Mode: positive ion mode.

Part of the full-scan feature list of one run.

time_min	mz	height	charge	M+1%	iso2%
17.68	1110.691	6.8e1	-	-	-
17.68	568.531	6.2e1	-	-	-
17.68	673.834	6.2e1	-	-	-
17.68	1178.671	6.1e1	1	28	-
17.68	877.763	6.1e1	-	-	-
17.68	576.496	6.0e1	-	-	-
17.68	627.516	4.1e1	-	-	-
17.68	1006.663	4.1e1	-	-	-
17.68	1074.645	3.9e1	-	-	-
17.68	1142.624	3.5e1	1	46	-
17.68	733.612	3.2e1	-	-	-
17.68	771.772	3.0e1	-	-	-
17.69	602.513	6.1e1	-	-	-
17.69	668.571	5.6e1	-	-	-
17.69	684.577	4.6e1	-	-	-
17.69	1081.706	3.3e1	-	-	-
17.70	638.592	6.9e1	-	-	-
17.70	945.755	5.7e1	-	-	-
17.70	671.555	4.3e1	-	-	-
17.70	1221.659	3.6e1	-	-	-
17.70	570.522	3.5e1	-	-	-
17.70	569.524	3.3e1	-	-	-
17.70	712.593	3.2e1	-	-	-
17.70	1450.595	2.9e1	-	-	-
17.70	679.644	2.9e1	-	-	-
17.70	521.444	2.8e1	-	-	-
17.70	1217.653	2.4e1	-	-	-
17.71	741.810	6.4e1	-	-	-
17.71	605.526	5.6e1	-	-	-
17.71	870.691	5.5e1	-	-	-
17.71	673.574	5.2e1	-	-	-
17.71	401.914	5.1e1	-	-	-
17.71	736.685	4.6e1	-	-	-
17.72	741.819	6.6e1	-	-	-
17.72	550.488	6.5e1	-	-	-
17.72	666.757	5.1e1	-	-	-
17.72	617.530	5.1e1	-	-	-
17.72	907.730	2.3e1	-	-	-
17.72	582.817	1.7e1	-	-	-
17.72	642.535	5.5e1	-	-	-
17.72	581.540	5.3e1	-	-	-
17.72	555.529	2.7e1	-	-	-
17.72	431.898	2.3e1	-	-	-
17.72	504.426	1.7e1	-	-	-
17.73	706.631	7.5e1	-	-	-
17.73	730.626	4.5e1	-	-	-
17.73	665.619	4.1e1	-	-	-
17.73	707.612	3.7e1	-	-	-
17.73	1149.699	3.5e1	-	-	-
17.73	446.852	2.4e1	-	-	-
17.74	564.500	6.7e1	-	-	-
17.74	538.490	6.3e1	-	-	-
17.74	588.507	6.1e1	-	-	-
17.74	591.506	5.9e1	-	-	-
17.74	659.567	5.4e1	-	-	-
17.74	657.542	4.5e1	-	-	-
17.74	683.585	4.5e1	-	-	-
17.74	656.566	4.4e1	-	-	-
17.74	852.681	2.2e1	-	-	-
17.74	462.821	2.1e1	-	-	-
17.74	854.730	2.0e1	-	-	-
17.74	495.437	1.7e1	-	-	-
17.74	514.837	1.6e1	-	-	-
17.75	607.547	7.5e1	-	-	-
17.75	554.525	6.2e1	-	-	-
17.75	568.532	6.0e1	-	-	-
17.75	628.525	5.9e1	-	-	-
17.75	700.595	4.9e1	-	-	-
17.75	655.537	4.3e1	-	-	-
17.75	641.521	4.0e1	-	-	-
17.75	572.472	3.7e1	-	-	-
17.75	761.663	2.2e1	-	-	-
17.76	469.898	7.3e1	-	-	-
17.76	623.583	6.7e1	-	-	-
17.76	825.622	5.1e1	-	-	-
17.76	601.490	5.0e1	-	-	-
17.76	536.470	5.0e1	-	-	-
17.76	522.460	4.6e1	-	-	-
17.76	687.595	4.2e1	-	-	-
17.76	547.457	4.0e1	-	-	-
17.76	1013.730	3.4e1	-	-	-
17.76	903.642	2.6e1	-	-	-
17.76	518.435	2.2e1	-	-	-
17.76	864.675	2.1e1	-	-	-
17.77	576.502	7.4e1	-	-	-
17.77	633.551	7.3e1	-	-	-
17.77	672.580	6.6e1	-	-	-
17.77	802.720	6.6e1	-	-	-
17.77	581.534	6.1e1	-	-	-
17.77	553.498	4.8e1	-	-	-
17.77	614.509	4.5e1	-	-	-
17.77	551.483	3.9e1	-	-	-
17.77	557.433	2.7e1	-	-	-
17.77	593.535	7.3e1	-	-	-
17.77	652.614	7.0e1	-	-	-
17.77	631.537	6.1e1	-	-	-
17.77	661.582	6.0e1	-	-	-
17.77	686.591	5.7e1	-	-	-
17.77	629.525	5.0e1	-	-	-
17.77	575.476	4.9e1	-	-	-
